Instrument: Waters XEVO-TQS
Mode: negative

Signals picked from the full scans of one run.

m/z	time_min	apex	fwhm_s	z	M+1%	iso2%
267.154	11.11	1.8e6	100	-	-	-
450.942	11.16	3.6e6	45	-	-	-
477.699	11.16	3.3e6	37	-	-	-
118.881	11.20	2.8e6	213	-	-	-
168.819	11.20	2.0e6	29	-	-	-
477.891	11.24	5.5e6	45	-	-	-
267.218	11.24	2.9e6	29	-	-	-
283.990	11.24	2.2e6	21	-	-	-
632.348	11.24	1.8e6	26	-	-	-
276.756	11.29	2.3e6	29	-	-	-
284.630	11.29	1.8e6	32	-	-	-
451.582	11.33	2.8e6	42	-	-	-
137.192	11.33	2.1e6	16	-	-	-
284.502	11.33	1.8e6	134	-	-	-
93.208	11.33	1.7e6	82	-	-	-
61.515	11.37	3.8e6	29	-	-	-
478.595	11.37	3.6e6	84	-	-	-
478.915	11.37	2.9e6	76	-	-	-
284.182	11.37	2.7e6	121	-	-	-
265.169	11.42	2.4e6	169	-	-	-
451.646	11.42	2.2e6	45	-	-	-
240.906	11.42	2.0e6	26	-	-	-
478.659	11.46	2.9e6	71	-	-	-
292.953	11.46	1.9e6	34	-	-	-
452.030	11.46	1.7e6	24	-	-	-
151.917	11.51	2.1e6	184	-	-	-
479.555	11.51	1.9e6	92	-	-	-
135.911	11.51	1.9e6	21	-	-	-
252.685	11.51	1.8e6	16	-	-	-
266.833	11.51	1.7e6	69	-	-	-
498.759	11.55	2.4e6	71	-	-	-
92.888	11.55	2.3e6	74	-	-	-
146.987	11.55	2.1e6	40	-	-	-
168.563	11.55	1.8e6	37	-	-	-
254.606	11.59	3.5e6	45	-	-	-
146.859	11.59	2.3e6	55	-	-	-
227.078	11.59	2.3e6	61	-	-	-
168.691	11.59	2.2e6	37	-	-	-
268.754	11.59	2.0e6	26	-	-	-
449.597	11.68	3.2e6	79	-	-	-
119.201	11.68	1.9e6	61	-	-	-
479.491	11.73	2.3e6	134	-	-	-
93.080	11.77	1.9e6	13	-	-	-
266.705	11.77	1.8e6	37	-	-	-
451.774	11.77	1.8e6	13	-	-	-
172.916	11.81	2.3e6	53	-	-	-
147.051	11.86	2.9e6	16	-	-	-
173.108	11.86	2.1e6	50	-	-	-
92.952	11.86	2.0e6	50	-	-	-
179.575	11.90	3.6e6	16	-	-	-
152.365	11.95	1.9e6	24	-	-	-
115.168	11.95	1.7e6	116	-	-	-
156.911	11.99	8.1e6	11	-	-	-
157.103	11.99	5.7e6	11	-	-	-
157.039	11.99	5.6e6	16	-	-	-
156.783	11.99	4.7e6	13	-	-	-
156.719	11.99	3.7e6	8	-	-	-
157.231	11.99	3.5e6	21	-	-	-
200.765	11.99	2.0e6	13	-	-	-
89.110	11.99	1.8e6	29	-	-	-
115.104	11.99	1.8e6	69	-	-	-
147.179	11.99	1.7e6	18	-	-	-
216.963	12.03	1.3e7	142	-	-	-
267.154	12.03	1.9e6	55	-	-	-
168.755	12.03	1.9e6	37	-	-	-
119.073	12.03	1.8e6	16	-	-	-
59.402	12.08	2.0e6	42	-	-	-
498.311	12.08	1.8e6	16	-	-	-
216.899	12.17	1.4e7	92	-	-	-
216.835	12.17	1.4e7	126	-	-	-
477.827	12.17	4.9e6	18	-	-	-
169.075	12.25	2.1e6	42	-	-	-
201.022	12.25	1.8e6	37	-	-	-
158.896	12.25	1.7e6	47	-	-	-
174.965	12.25	1.7e6	26	-	-	-
217.475	12.30	2.4e6	37	-	-	-
174.901	12.30	1.7e6	40	-	-	-
217.155	12.34	1.3e7	103	-	-	-
217.347	12.34	6.6e6	74	-	-	-
264.849	12.34	2.4e6	29	-	-	-
479.171	12.34	2.3e6	47	-	-	-
114.848	12.34	2.3e6	95	-	-	-
266.641	12.34	2.2e6	29	-	-	-
283.990	12.34	2.2e6	50	-	-	-
151.725	12.34	1.8e6	155	-	-	-
217.219	12.38	1.1e7	113	-	-	-
216.642	12.38	9.9e6	119	-	-	-
265.361	12.38	2.1e6	29	-	-	-
298.970	12.38	1.7e6	50	-	-	-
217.091	12.43	1.2e7	129	-	-	-
216.514	12.43	7.2e6	100	-	-	-
298.906	12.43	2.1e6	13	-	-	-
479.427	12.43	2.0e6	150	-	-	-
255.822	12.47	2.6e6	45	-	-	-
174.709	12.47	2.6e6	34	-	-	-
147.244	12.47	1.9e6	37	-	-	-
141.097	12.52	4.1e6	24	-	-	-
172.916	12.52	2.5e6	18	-	-	-
283.862	12.56	2.9e6	29	-	-	-
169.011	12.56	2.4e6	76	-	-	-
157.167	12.56	1.8e6	18	-	-	-
146.667	12.60	2.4e6	18	-	-	-
479.299	12.60	2.2e6	29	-	-	-
174.645	12.60	1.9e6	24	-	-	-
216.707	12.65	1.0e7	126	-	-	-
216.578	12.65	9.4e6	116	-	-	-
498.823	12.65	2.8e6	82	-	-	-
170.740	12.65	1.8e6	21	-	-	-
217.411	12.69	3.2e6	95	-	-	-
152.045	12.69	2.7e6	34	-	-	-
137.064	12.69	2.4e6	55	-	-	-
479.043	12.69	2.4e6	45	-	-	-
264.721	12.69	1.8e6	163	-	-	-
137.896	12.74	2.1e6	16	-	-	-
201.150	12.74	1.7e6	105	-	-	-
201.022	12.78	2.0e6	18	-	-	-
282.646	12.82	4.1e6	37	-	-	-
147.179	12.82	2.6e6	34	-	-	-
266.577	12.82	2.1e6	37	-	-	-
264.849	12.82	1.8e6	61	-	-	-
217.283	12.87	9.1e6	103	-	-	-
146.987	12.87	2.2e6	76	-	-	-
284.374	12.87	2.0e6	256	-	-	-
136.104	12.87	1.9e6	55	-	-	-
267.218	12.87	1.8e6	79	-	-	-
284.118	12.91	2.2e6	69	-	-	-
174.965	12.91	1.8e6	16	-	-	-
498.375	12.96	2.5e6	92	-	-	-
150.445	12.96	2.5e6	32	-	-	-
124.003	12.96	1.8e6	13	-	-	-
146.859	13.00	2.4e6	42	-	-	-
168.627	13.00	2.3e6	47	-	-	-
59.402	13.00	2.2e6	37	-	-	-
241.162	13.00	2.2e6	32	-	-	-
171.060	13.04	2.6e6	66	-	-	-
171.124	13.04	2.0e6	32	-	-	-
141.225	13.09	5.5e6	21	-	-	-
266.641	13.09	2.3e6	26	-	-	-
283.862	13.09	1.8e6	21	-	-	-
265.105	13.09	1.8e6	42	-	-	-
267.025	13.13	2.3e6	21	-	-	-
151.661	13.13	2.0e6	71	-	-	-
268.754	13.13	1.8e6	40	-	-	-
92.631	13.13	1.7e6	113	-	-	-
216.450	13.18	4.4e6	34	-	-	-
170.996	13.18	2.1e6	76	-	-	-
265.297	13.26	2.3e6	21	-	-	-
266.705	13.26	1.9e6	82	-	-	-
147.115	13.31	3.4e6	26	-	-	-
146.603	13.31	2.4e6	13	-	-	-
115.104	13.35	3.2e6	29	-	-	-
216.386	13.35	2.9e6	71	-	-	-
170.548	13.35	2.7e6	29	-	-	-
282.582	13.35	2.0e6	21	-	-	-
92.695	13.35	1.7e6	100	-	-	-
172.596	13.39	2.5e6	42	-	-	-
274.900	13.39	2.0e6	21	-	-	-
135.975	13.44	2.0e6	40	-	-	-
115.040	13.48	2.5e6	79	-	-	-
499.143	13.57	2.7e6	40	-	-	-
632.156	13.57	2.0e6	21	-	-	-
499.207	13.57	1.7e6	100	-	-	-
227.014	13.61	1.9e6	26	-	-	-
284.438	13.66	3.0e6	16	-	-	-
93.272	13.66	1.9e6	71	-	-	-
170.868	13.70	2.0e6	37	-	-	-
172.980	13.75	2.3e6	55	-	-	-
172.724	13.75	2.3e6	40	-	-	-
170.676	13.75	2.3e6	16	-	-	-
165.234	13.75	2.0e6	42	-	-	-
164.593	13.79	1.7e6	61	-	-	-
147.244	13.83	2.7e6	47	-	-	-
265.297	13.83	1.9e6	29	-	-	-
168.627	13.92	2.8e6	21	-	-	-
125.988	13.92	2.1e6	18	-	-	-
136.872	13.92	2.1e6	92	-	-	-
284.118	13.97	2.2e6	18	-	-	-
156.847	13.97	1.8e6	18	-	-	-
422.264	14.01	2.3e6	8	-	-	-
498.183	14.10	2.1e6	13	-	-	-
135.847	14.14	1.8e6	26	-	-	-
146.859	14.19	3.6e6	16	-	-	-
136.680	14.19	1.8e6	24	-	-	-
499.079	14.23	2.6e6	37	-	-	-
171.060	14.23	1.9e6	34	-	-	-
479.235	14.27	2.0e6	40	-	-	-
265.169	14.32	1.9e6	16	-	-	-
165.298	14.32	1.8e6	26	-	-	-
137.192	14.45	1.9e6	79	-	-	-
146.667	14.49	2.1e6	29	-	-	-
269.138	14.49	1.8e6	74	-	-	-
232.775	14.49	1.7e6	29	-	-	-
264.849	14.54	1.8e6	55	-	-	-
172.020	14.54	1.7e6	29	-	-	-
115.232	14.58	2.2e6	18	-	-	-
267.154	14.58	1.8e6	18	-	-	-
269.202	14.62	1.8e6	87	-	-	-
88.662	14.67	2.1e6	13	-	-	-
172.660	14.71	3.5e6	13	-	-	-
268.818	14.71	1.9e6	100	-	-	-
